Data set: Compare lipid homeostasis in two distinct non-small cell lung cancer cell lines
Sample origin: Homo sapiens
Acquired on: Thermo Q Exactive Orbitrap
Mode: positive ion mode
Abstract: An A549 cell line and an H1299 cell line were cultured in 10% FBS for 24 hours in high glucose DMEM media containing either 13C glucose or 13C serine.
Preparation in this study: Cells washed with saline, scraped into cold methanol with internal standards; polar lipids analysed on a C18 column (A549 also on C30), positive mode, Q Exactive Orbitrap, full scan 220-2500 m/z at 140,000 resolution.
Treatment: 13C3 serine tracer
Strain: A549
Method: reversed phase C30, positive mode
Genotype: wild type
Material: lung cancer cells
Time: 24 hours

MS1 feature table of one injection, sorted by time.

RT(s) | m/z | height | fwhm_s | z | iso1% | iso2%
1875 | 629.561 | 1.5e5 | 9 | - | - | -
1876 | 1008.962 | 1.7e5 | 14 | - | - | -
1876 | 433.278 | 1.5e5 | 9 | - | - | -
1877 | 297.290 | 1.8e5 | 33 | - | - | -
1877 | 233.111 | 1.5e5 | 16 | - | - | -
1878 | 442.301 | 1.9e5 | 9 | - | - | -
1878 | 651.667 | 2.7e5 | 34 | - | - | -
1878 | 651.640 | 2.6e5 | 8 | - | - | -
1878 | 331.217 | 1.8e5 | 28 | - | - | -
1879 | 272.185 | 3.7e5 | 37 | - | - | -
1879 | 996.913 | 3.3e5 | 23 | - | - | -
1879 | 723.709 | 2.9e5 | 74 | - | - | -
1879 | 722.527 | 2.8e5 | 20 | - | - | -
1879 | 720.511 | 2.7e5 | 21 | - | - | -
1879 | 273.097 | 2.6e5 | 12 | - | - | -
1879 | 690.641 | 2.6e5 | 8 | - | - | -
1879 | 664.510 | 2.5e5 | 17 | - | - | -
1879 | 467.262 | 2.3e5 | 25 | - | - | -
1879 | 251.062 | 1.8e5 | 35 | - | - | -
1879 | 680.579 | 1.8e5 | 13 | - | - | -
1879 | 297.082 | 1.8e5 | 10 | - | - | -
1879 | 396.420 | 1.7e5 | 7 | - | - | -
1879 | 557.445 | 1.7e5 | 9 | - | - | -
1879 | 457.241 | 1.7e5 | 21 | - | - | -
1879 | 790.587 | 1.7e5 | 15 | - | - | -
1879 | 286.231 | 1.5e5 | 8 | - | - | -
1880 | 418.259 | 1.9e5 | 15 | - | - | -
1880 | 741.730 | 1.7e5 | 10 | - | - | -
1880 | 259.190 | 1.6e5 | 28 | - | - | -
1880 | 439.211 | 1.5e5 | 22 | - | - | -
1881 | 387.345 | 1.6e5 | 8 | - | - | -
1881 | 272.201 | 1.5e5 | 12 | - | - | -
1882 | 716.692 | 3.0e5 | 49 | - | - | -
1882 | 938.699 | 2.1e5 | 14 | - | - | -
1882 | 408.310 | 1.8e5 | 15 | - | - | -
1882 | 223.064 | 1.7e5 | 22 | - | - | -
1883 | 802.703 | 2.1e5 | 21 | - | - | -
1884 | 798.727 | 1.9e5 | 10 | - | - | -
1884 | 718.645 | 1.6e5 | 10 | - | - | -
1884 | 735.670 | 1.6e5 | 16 | - | - | -
1884 | 542.390 | 1.5e5 | 5 | - | - | -
1884 | 593.569 | 1.9e5 | 14 | - | - | -
1884 | 281.247 | 1.9e5 | 24 | - | - | -
1884 | 284.266 | 1.6e5 | 37 | - | - | -
1884 | 1020.778 | 1.4e5 | 11 | - | - | -
1885 | 830.771 | 2.7e5 | 36 | - | - | -
1886 | 756.698 | 3.5e5 | 28 | - | - | -
1886 | 727.688 | 3.0e5 | 15 | - | - | -
1887 | 776.685 | 2.2e5 | 15 | - | - | -
1887 | 338.175 | 1.8e5 | 12 | - | - | -
1887 | 493.480 | 1.7e5 | 8 | - | - | -
1887 | 430.389 | 1.6e5 | 70 | - | - | -
1887 | 755.568 | 1.6e5 | 7 | - | - | -
1888 | 554.348 | 2.8e5 | 13 | - | - | -
1888 | 355.299 | 1.7e5 | 15 | - | - | -
1889 | 401.324 | 3.0e5 | 21 | - | - | -
1889 | 724.730 | 2.6e5 | 48 | - | - | -
1889 | 1014.947 | 2.4e5 | 15 | - | - | -
1889 | 548.928 | 2.1e5 | 25 | - | - | -
1889 | 519.908 | 1.7e5 | 8 | - | - | -
1889 | 660.631 | 1.6e5 | 7 | - | - | -
1889 | 711.688 | 1.5e5 | 15 | - | - | -
1890 | 695.694 | 1.7e5 | 10 | - | - | -
1890 | 709.612 | 2.4e5 | 20 | - | - | -
1890 | 635.991 | 1.9e5 | 6 | - | - | -
1891 | 732.546 | 1.9e5 | 6 | - | - | -
1891 | 621.602 | 1.7e5 | 15 | - | - | -
1891 | 812.705 | 1.5e5 | 14 | - | - | -
1892 | 388.219 | 1.5e5 | 13 | - | - | -
1892 | 269.211 | 1.5e5 | 54 | - | - | -
1893 | 897.655 | 2.5e5 | 83 | - | - | -
1893 | 233.110 | 1.7e5 | 6 | - | - | -
1894 | 715.634 | 2.5e5 | 7 | - | - | -
1894 | 757.697 | 2.4e5 | 48 | - | - | -
1894 | 565.537 | 2.2e5 | 44 | - | - | -
1894 | 387.345 | 2.0e5 | 9 | - | - | -
1894 | 457.241 | 2.0e5 | 4 | - | - | -
1894 | 439.211 | 1.7e5 | 19 | - | - | -
1895 | 1269.141 | 1.9e5 | 8 | - | - | -
1895 | 719.674 | 1.9e5 | 10 | - | - | -
1895 | 696.647 | 1.7e5 | 11 | - | - | -
1895 | 919.881 | 1.6e5 | 18 | - | - | -
1895 | 431.112 | 1.5e5 | 7 | - | - | -
1896 | 730.572 | 4.8e5 | 9 | - | - | -
1896 | 952.889 | 2.9e5 | 54 | - | - | -
1896 | 327.078 | 2.3e5 | 28 | - | - | -
1896 | 772.692 | 2.3e5 | 36 | - | - | -
1896 | 999.923 | 1.6e5 | 3 | - | - | -
1896 | 817.722 | 2.1e5 | 19 | - | - | -
1896 | 382.280 | 1.8e5 | 30 | - | - | -
1896 | 581.532 | 1.5e5 | 6 | - | - | -
1898 | 1000.874 | 3.0e5 | 41 | - | - | -
1898 | 739.747 | 1.6e5 | 21 | - | - | -
1899 | 1246.163 | 2.8e5 | 9 | - | - | -
1899 | 297.290 | 1.9e5 | 9 | - | - | -
1899 | 414.270 | 1.9e5 | 7 | - | - | -
1899 | 553.500 | 1.8e5 | 26 | - | - | -
1899 | 399.347 | 1.6e5 | 8 | - | - | -
1900 | 519.405 | 3.0e5 | 26 | - | - | -
1900 | 457.271 | 1.8e5 | 6 | - | - | -
1900 | 384.207 | 1.6e5 | 9 | - | - | -
1901 | 635.489 | 2.2e5 | 4 | - | - | -
1901 | 241.227 | 1.9e5 | 20 | - | - | -
1901 | 561.917 | 1.7e5 | 9 | - | - | -
1901 | 396.420 | 1.7e5 | 14 | - | - | -
1902 | 788.723 | 3.5e5 | 15 | - | - | -
1902 | 723.531 | 2.2e5 | 10 | - | - | -
1902 | 799.738 | 2.0e5 | 21 | - | - | -
1902 | 331.217 | 1.8e5 | 13 | - | - | -
1902 | 649.633 | 1.6e5 | 12 | - | - | -
1902 | 393.267 | 1.5e5 | 6 | - | - | -
1902 | 732.546 | 1.4e5 | 15 | - | - | -
1902 | 726.612 | 2.0e5 | 15 | - | - | -
1903 | 764.677 | 2.7e5 | 19 | - | - | -
1903 | 1020.778 | 1.9e5 | 9 | - | - | -
1903 | 820.713 | 1.7e5 | 21 | - | - | -
1903 | 527.319 | 1.4e5 | 11 | - | - | -
1904 | 1022.834 | 1.8e5 | 23 | - | - | -
1904 | 466.379 | 1.4e5 | 15 | - | - | -
1905 | 801.726 | 2.4e5 | 44 | - | - | -
1905 | 694.496 | 1.8e5 | 4 | - | - | -
1905 | 790.588 | 1.7e5 | 9 | - | - | -
1905 | 315.253 | 1.6e5 | 59 | - | - | -
1906 | 672.490 | 2.6e5 | 9 | - | - | -
1906 | 905.698 | 2.3e5 | 70 | - | - | -
1906 | 716.638 | 2.1e5 | 4 | - | - | -
1906 | 587.515 | 1.6e5 | 5 | - | - | -
1906 | 919.881 | 1.6e5 | 9 | - | - | -
1906 | 695.695 | 1.5e5 | 3 | - | - | -
1908 | 565.912 | 1.6e5 | 22 | - | - | -
1908 | 265.252 | 4.0e5 | 45 | - | - | -
1908 | 1311.189 | 2.1e5 | 17 | - | - | -
1908 | 326.262 | 1.8e5 | 33 | - | - | -
1908 | 371.101 | 1.6e5 | 21 | - | - | -
1908 | 674.619 | 1.5e5 | 15 | - | - | -
1908 | 725.731 | 1.4e5 | 11 | - | - | -
1909 | 490.886 | 2.2e5 | 7 | - | - | -
1909 | 232.097 | 2.1e5 | 14 | - | - | -
1910 | 525.470 | 2.8e5 | 26 | - | - | -
1910 | 223.063 | 2.1e5 | 27 | - | - | -
1910 | 514.306 | 1.8e5 | 7 | - | - | -
1910 | 1247.166 | 1.7e5 | 12 | - | - | -
1910 | 593.569 | 1.6e5 | 15 | - | - | -
1910 | 457.241 | 1.6e5 | 11 | - | - | -
1910 | 387.345 | 1.5e5 | 9 | - | - | -
1911 | 696.648 | 2.2e5 | 8 | - | - | -
1911 | 847.654 | 2.0e5 | 11 | - | - | -
1911 | 424.211 | 2.0e5 | 45 | - | - | -
1911 | 521.510 | 1.4e5 | 7 | - | - | -
1911 | 610.596 | 1.4e5 | 12 | - | - | -
1912 | 437.345 | 2.6e5 | 118 | - | - | -
1912 | 331.217 | 2.3e5 | 14 | - | - | -
1912 | 770.716 | 2.2e5 | 17 | - | - | -
1912 | 241.227 | 2.0e5 | 8 | - | - | -
1912 | 771.713 | 2.0e5 | 9 | - | - | -
1912 | 498.285 | 1.7e5 | 8 | - | - | -
1912 | 529.258 | 1.6e5 | 7 | - | - | -
1912 | 221.201 | 1.5e5 | 15 | - | - | -
1912 | 399.346 | 1.5e5 | 8 | - | - | -
1913 | 982.862 | 4.8e5 | 32 | - | - | -
1913 | 697.588 | 4.4e5 | 5 | - | - | -
1913 | 554.348 | 1.9e5 | 12 | - | - | -
1913 | 655.577 | 1.9e5 | 14 | - | - | -
1913 | 812.705 | 1.8e5 | 7 | - | - | -
1913 | 720.511 | 1.7e5 | 9 | - | - | -
1914 | 338.175 | 1.5e5 | 11 | - | - | -
1914 | 635.489 | 2.4e5 | 9 | - | - | -
1914 | 415.332 | 1.5e5 | 12 | - | - | -
1915 | 922.704 | 2.0e5 | 47 | - | - | -
1915 | 561.917 | 1.7e5 | 12 | - | - | -
1915 | 606.971 | 1.6e5 | 9 | - | - | -
1915 | 390.227 | 1.5e5 | 14 | - | - | -
1915 | 433.343 | 1.5e5 | 9 | - | - | -
1916 | 461.193 | 2.3e5 | 24 | - | - | -
1916 | 802.703 | 2.2e5 | 46 | - | - | -
1916 | 259.190 | 1.6e5 | 15 | - | - | -
1916 | 798.727 | 1.6e5 | 9 | - | - | -
1916 | 740.668 | 1.5e5 | 7 | - | - | -
1917 | 388.220 | 1.4e5 | 15 | - | - | -
1918 | 830.771 | 2.7e5 | 26 | - | - | -
1918 | 736.542 | 2.0e5 | 8 | - | - | -
1918 | 403.340 | 1.6e5 | 11 | - | - | -
1918 | 493.478 | 1.6e5 | 6 | - | - | -
1919 | 556.442 | 4.2e5 | 15 | - | - | -
1919 | 789.612 | 2.9e5 | 42 | - | - | -
1919 | 1057.968 | 2.9e5 | 50 | - | - | -
1919 | 235.067 | 2.9e5 | 9 | - | - | -
1919 | 709.613 | 2.7e5 | 18 | - | - | -
1919 | 1041.928 | 2.3e5 | 18 | - | - | -
1919 | 260.157 | 2.2e5 | 39 | - | - | -
1919 | 720.610 | 2.1e5 | 18 | - | - | -
1919 | 679.670 | 2.1e5 | 31 | - | - | -
1919 | 615.487 | 1.9e5 | 53 | - | - | -
1919 | 664.510 | 1.9e5 | 15 | - | - | -
1919 | 251.062 | 1.8e5 | 32 | - | - | -
1919 | 719.675 | 1.7e5 | 22 | - | - | -
1919 | 269.138 | 1.5e5 | 27 | - | - | -
1920 | 897.655 | 2.7e5 | 42 | - | - | -
1920 | 1040.970 | 2.5e5 | 15 | - | - | -
1920 | 466.380 | 2.1e5 | 9 | - | - | -
1920 | 440.358 | 2.1e5 | 31 | - | - | -
1920 | 629.561 | 2.1e5 | 12 | - | - | -
1920 | 690.642 | 2.0e5 | 15 | - | - | -
1920 | 815.779 | 1.8e5 | 15 | - | - | -
1920 | 613.566 | 1.5e5 | 16 | - | - | -
1920 | 787.746 | 1.5e5 | 13 | - | - | -
1920 | 655.578 | 1.4e5 | 16 | - | - | -
1920 | 457.241 | 1.4e5 | 13 | - | - | -
1921 | 789.727 | 2.2e5 | 21 | - | - | -
1921 | 384.207 | 2.2e5 | 15 | - | - | -
1921 | 776.685 | 2.1e5 | 28 | - | - | -
1921 | 556.406 | 1.8e5 | 8 | - | - | -
1922 | 998.922 | 2.9e5 | 13 | - | - | -
1922 | 962.735 | 2.7e5 | 13 | - | - | -
1922 | 254.081 | 2.6e5 | 17 | - | - | -
1922 | 938.699 | 2.2e5 | 26 | - | - | -
1922 | 643.577 | 2.2e5 | 15 | - | - | -
1922 | 739.746 | 2.1e5 | 12 | - | - | -
1922 | 712.642 | 1.9e5 | 21 | - | - | -
1922 | 651.640 | 1.9e5 | 26 | - | - | -
1922 | 442.301 | 1.9e5 | 11 | - | - | -
1922 | 297.082 | 1.7e5 | 9 | - | - | -
1922 | 441.188 | 1.6e5 | 3 | - | - | -
1923 | 786.709 | 2.5e5 | 17 | 1 | 70 | -
1923 | 680.580 | 1.7e5 | 18 | - | - | -
1924 | 1026.955 | 4.3e5 | 7 | - | - | -
1924 | 795.708 | 3.6e5 | 80 | - | - | -
1924 | 537.506 | 3.0e5 | 14 | - | - | -
1924 | 408.285 | 2.5e5 | 6 | - | - | -
1924 | 1008.961 | 2.5e5 | 20 | - | - | -
1924 | 444.280 | 2.4e5 | 26 | - | - | -
1924 | 817.722 | 2.4e5 | 20 | - | - | -
1924 | 726.611 | 1.9e5 | 27 | - | - | -
1924 | 555.251 | 1.8e5 | 50 | - | - | -
1924 | 554.348 | 1.8e5 | 18 | - | - | -
1924 | 1022.835 | 1.8e5 | 7 | - | - | -
1925 | 798.728 | 1.5e5 | 7 | - | - | -
1926 | 716.639 | 2.7e5 | 8 | - | - | -
1926 | 635.489 | 2.5e5 | 10 | 2 | 60 | -
1926 | 381.384 | 1.5e5 | 12 | - | - | -
1927 | 999.923 | 2.0e5 | 19 | - | - | -
1927 | 223.063 | 2.0e5 | 5 | - | - | -
1927 | 677.692 | 1.8e5 | 38 | - | - | -
1927 | 297.082 | 1.7e5 | 5 | - | - | -
1927 | 720.608 | 1.7e5 | 6 | - | - | -
1928 | 484.270 | 2.8e5 | 18 | - | - | -
1928 | 330.162 | 2.3e5 | 76 | - | - | -
1928 | 273.097 | 2.2e5 | 21 | - | - | -
1928 | 621.603 | 1.7e5 | 17 | - | - | -
1928 | 736.543 | 1.6e5 | 5 | - | - | -
1929 | 763.704 | 2.9e5 | 68 | - | - | -
1929 | 284.266 | 1.6e5 | 15 | - | - | -
1929 | 742.579 | 1.6e5 | 7 | - | - | -
1929 | 820.713 | 1.6e5 | 8 | - | - | -
1929 | 312.326 | 1.4e5 | 12 | - | - | -
1930 | 490.384 | 2.8e5 | 48 | - | - | -
1930 | 233.111 | 1.8e5 | 25 | - | - | -
1930 | 1020.778 | 1.7e5 | 14 | - | - | -
1930 | 593.569 | 1.6e5 | 16 | - | - | -
1930 | 690.641 | 1.6e5 | 9 | - | - | -
1931 | 1007.864 | 2.1e5 | 52 | - | - | -
1931 | 365.302 | 1.9e5 | 12 | - | - | -
1931 | 441.188 | 1.7e5 | 7 | - | - | -
1931 | 463.309 | 1.4e5 | 12 | - | - | -
1931 | 999.870 | 4.1e5 | 44 | - | - | -
1931 | 1312.192 | 3.1e5 | 56 | - | - | -
1931 | 606.970 | 2.0e5 | 15 | - | - | -
1931 | 251.185 | 1.6e5 | 17 | - | - | -
1931 | 481.472 | 1.5e5 | 12 | - | - | -
1932 | 776.684 | 2.0e5 | 9 | - | - | -
1932 | 396.420 | 2.0e5 | 18 | - | - | -
1932 | 408.310 | 1.7e5 | 38 | - | - | -
1932 | 430.389 | 1.7e5 | 26 | - | - | -
1932 | 283.175 | 1.6e5 | 21 | - | - | -
1933 | 695.694 | 1.5e5 | 10 | - | - | -
1935 | 537.506 | 3.0e5 | 16 | - | - | -
1935 | 851.620 | 1.9e5 | 6 | - | - | -
1935 | 577.572 | 1.7e5 | 8 | - | - | -
1935 | 388.220 | 1.6e5 | 18 | - | - | -
1935 | 399.347 | 1.6e5 | 11 | - | - | -
1937 | 622.632 | 3.3e5 | 16 | - | - | -
1937 | 439.211 | 1.7e5 | 6 | - | - | -
1937 | 770.713 | 1.5e5 | 6 | - | - | -
1937 | 720.609 | 2.9e5 | 21 | - | - | -
1937 | 716.691 | 2.7e5 | 29 | - | - | -
1937 | 673.529 | 2.2e5 | 17 | - | - | -
1937 | 694.496 | 2.1e5 | 5 | - | - | -
1937 | 773.690 | 2.0e5 | 24 | - | - | -
1937 | 789.726 | 1.7e5 | 8 | - | - | -
1937 | 542.338 | 1.4e5 | 5 | - | - | -
1938 | 442.301 | 2.1e5 | 11 | - | - | -
1938 | 498.285 | 1.9e5 | 18 | - | - | -
1938 | 796.711 | 1.7e5 | 10 | - | - | -
1938 | 1041.927 | 1.6e5 | 8 | - | - | -
1939 | 284.294 | 3.9e5 | 11 | - | - | -
1939 | 327.078 | 2.3e5 | 87 | - | - | -
1939 | 467.262 | 2.2e5 | 42 | - | - | -
1939 | 711.687 | 2.0e5 | 6 | - | - | -
1939 | 297.290 | 1.8e5 | 38 | - | - | -
1939 | 387.345 | 1.8e5 | 21 | - | - | -
1939 | 402.270 | 1.4e5 | 8 | - | - | -
1940 | 712.642 | 2.4e5 | 21 | - | - | -
1940 | 577.949 | 2.2e5 | 10 | - | - | -
1940 | 651.641 | 2.1e5 | 15 | - | - | -
1940 | 518.259 | 1.5e5 | 9 | - | - | -
1941 | 521.510 | 2.5e5 | 8 | - | - | -
1941 | 815.735 | 1.9e5 | 13 | - | - | -
1941 | 739.746 | 1.9e5 | 21 | - | - | -
1941 | 802.703 | 1.7e5 | 6 | - | - | -
1941 | 614.447 | 1.6e5 | 7 | - | - | -
1941 | 718.645 | 1.5e5 | 6 | - | - | -
1941 | 690.642 | 1.4e5 | 5 | - | - | -
1942 | 674.591 | 2.3e5 | 25 | - | - | -
1942 | 539.312 | 2.2e5 | 76 | - | - | -
1942 | 720.511 | 2.0e5 | 9 | - | - | -
1942 | 239.088 | 1.7e5 | 38 | - | - | -
1942 | 344.228 | 1.4e5 | 32 | - | - | -
1943 | 1311.188 | 3.1e5 | 75 | 1 | 63 | -
1943 | 677.692 | 1.8e5 | 7 | - | - | -
1943 | 790.588 | 1.8e5 | 4 | - | - | -
1944 | 643.577 | 2.1e5 | 26 | - | - | -
1944 | 629.561 | 1.7e5 | 18 | - | - | -
1944 | 331.216 | 1.6e5 | 28 | - | - | -
1945 | 381.383 | 1.7e5 | 16 | - | - | -
1945 | 606.970 | 1.5e5 | 7 | - | - | -
1945 | 365.303 | 1.5e5 | 10 | - | - | -
1946 | 621.602 | 1.6e5 | 14 | - | - | -
1947 | 1014.916 | 4.2e5 | 24 | - | - | -
1947 | 251.062 | 2.1e5 | 19 | - | - | -
1947 | 371.101 | 1.6e5 | 13 | - | - | -
1947 | 431.112 | 1.4e5 | 5 | - | - | -
1948 | 554.348 | 2.6e5 | 23 | - | - | -
1948 | 492.332 | 2.3e5 | 79 | - | - | -
1948 | 309.227 | 2.3e5 | 33 | - | - | -
1948 | 919.880 | 2.0e5 | 8 | - | - | -
1948 | 674.620 | 1.8e5 | 8 | - | - | -
1949 | 715.634 | 2.9e5 | 15 | - | - | -
1949 | 798.727 | 2.1e5 | 15 | - | - | -
1949 | 389.381 | 1.7e5 | 13 | - | - | -
1949 | 521.510 | 1.5e5 | 9 | - | - | -
1949 | 679.670 | 3.1e5 | 9 | - | - | -
1949 | 643.604 | 2.8e5 | 33 | - | - | -
1949 | 799.738 | 2.4e5 | 20 | - | - | -
1949 | 613.566 | 1.6e5 | 20 | - | - | -
1949 | 694.718 | 1.5e5 | 14 | - | - | -
1950 | 451.361 | 1.4e5 | 10 | - | - | -
1951 | 734.696 | 2.7e5 | 6 | - | - | -
1951 | 815.779 | 2.4e5 | 23 | - | - | -
1951 | 283.175 | 2.3e5 | 67 | - | - | -
1951 | 1246.163 | 2.2e5 | 19 | - | - | -
1951 | 720.511 | 2.1e5 | 8 | - | - | -
1951 | 690.642 | 1.8e5 | 21 | - | - | -
1951 | 349.237 | 1.7e5 | 10 | - | - | -
1951 | 284.266 | 1.5e5 | 10 | - | - | -
1952 | 921.700 | 3.7e5 | 76 | - | - | -
1952 | 697.588 | 2.5e5 | 38 | - | - | -
1952 | 938.698 | 2.3e5 | 21 | - | - | -
1952 | 787.710 | 1.8e5 | 27 | - | - | -
1952 | 422.326 | 1.5e5 | 5 | - | - | -
1953 | 433.330 | 2.5e5 | 31 | - | - | -
1953 | 818.731 | 1.5e5 | 5 | - | - | -
1954 | 297.082 | 2.1e5 | 9 | - | - | -
1954 | 732.546 | 1.9e5 | 37 | - | - | -
1954 | 441.188 | 1.6e5 | 14 | - | - | -
1954 | 269.138 | 1.6e5 | 24 | - | - | -
1954 | 388.219 | 1.6e5 | 25 | - | - | -
1955 | 786.744 | 3.0e5 | 100 | - | - | -
1955 | 651.640 | 1.9e5 | 9 | - | - | -
1955 | 325.320 | 1.6e5 | 38 | - | - | -
1955 | 433.278 | 1.5e5 | 8 | - | - | -
1955 | 433.343 | 1.6e5 | 12 | - | - | -
1956 | 830.770 | 2.9e5 | 27 | - | - | -
1956 | 1008.962 | 1.9e5 | 10 | - | - | -
1956 | 269.211 | 1.7e5 | 32 | - | - | -
1956 | 221.201 | 1.6e5 | 12 | - | - | -
1959 | 606.468 | 3.5e5 | 15 | - | - | -
1959 | 548.427 | 3.3e5 | 34 | - | - | -
1959 | 772.693 | 2.8e5 | 69 | - | - | -
1959 | 466.380 | 2.6e5 | 37 | - | - | -
1959 | 812.707 | 2.2e5 | 20 | - | - | -
1959 | 802.702 | 2.1e5 | 23 | - | - | -
1959 | 232.097 | 1.8e5 | 87 | - | - | -
1959 | 518.259 | 1.6e5 | 10 | - | - | -
1959 | 393.267 | 1.4e5 | 21 | - | - | -
1960 | 400.254 | 2.8e5 | 27 | - | - | -
1960 | 1312.192 | 2.4e5 | 67 | - | - | -
1960 | 370.351 | 2.0e5 | 22 | - | - | -
1960 | 577.949 | 1.9e5 | 14 | - | - | -
1960 | 430.389 | 1.7e5 | 18 | - | - | -
1961 | 679.670 | 2.3e5 | 55 | - | - | -
1961 | 755.743 | 2.3e5 | 19 | - | - | -
1961 | 715.633 | 2.2e5 | 5 | - | - | -
1961 | 492.332 | 1.9e5 | 9 | - | - | -
1961 | 565.537 | 1.9e5 | 15 | - | - | -
1961 | 996.913 | 2.8e5 | 25 | - | - | -
1961 | 724.729 | 2.3e5 | 9 | - | - | -
1961 | 727.687 | 2.2e5 | 13 | - | - | -
1961 | 905.698 | 1.6e5 | 12 | - | - | -
1961 | 457.241 | 1.5e5 | 7 | - | - | -
1962 | 693.529 | 2.8e5 | 8 | - | - | -
